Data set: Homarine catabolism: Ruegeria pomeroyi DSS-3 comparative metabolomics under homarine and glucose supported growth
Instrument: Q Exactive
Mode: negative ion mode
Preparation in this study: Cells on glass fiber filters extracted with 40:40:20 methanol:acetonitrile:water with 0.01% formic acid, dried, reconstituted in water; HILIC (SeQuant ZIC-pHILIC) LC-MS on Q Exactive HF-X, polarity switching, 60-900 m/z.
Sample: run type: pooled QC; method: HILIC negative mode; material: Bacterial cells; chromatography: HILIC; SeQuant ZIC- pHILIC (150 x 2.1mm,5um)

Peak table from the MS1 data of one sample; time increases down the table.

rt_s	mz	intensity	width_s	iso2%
1275	92.0241	1.8e5	2	-
1276	86.0234	1.6e5	9	-
1277	134.0348	1.5e5	4	-
1277	75.0075	1.3e5	14	-
1277	61.1154	5.7e4	5	-
1278	211.9113	7.3e4	5	-
1278	112.9843	1.9e5	37	-
1278	214.0801	7.4e4	14	-
1278	212.2351	5.7e4	6	-
1279	94.9917	2.1e5	6	-
1279	115.0752	1.1e5	108	-
1279	82.0285	2.3e5	12	-
1279	138.0662	8.1e4	53	-
1279	96.9588	2.2e5	14	-
1279	143.1067	9.0e4	94	-
1280	81.0445	2.7e5	3	-
1280	98.0235	1.8e5	8	-
1280	118.0398	1.3e5	91	-
1280	124.0504	1.1e5	71	-
1280	61.0006	9.5e4	17	-
1280	74.0235	8.0e4	31	-
1280	91.0289	3.4e5	2	-
1280	61.0170	2.7e5	3	-
1280	114.0184	7.8e4	35	-
1281	107.0238	1.6e5	2	-
1281	136.0505	2.4e5	15	-
1281	122.0348	2.3e5	5	-
1282	76.9687	1.8e5	28	-
1283	138.0662	7.0e4	5	-
1284	82.0285	2.3e5	4	-
1284	61.0164	1.2e5	2	-
1284	97.0394	9.9e4	50	-
1284	81.0445	2.8e5	8	-
1285	116.0242	5.5e4	17	-
1286	122.0348	2.0e5	9	-
1286	120.0555	1.7e5	27	-
1286	98.0235	1.7e5	6	-
1286	75.0075	1.4e5	13	-
1288	61.0163	6.1e4	1	-
1288	156.9074	1.2e5	38	-
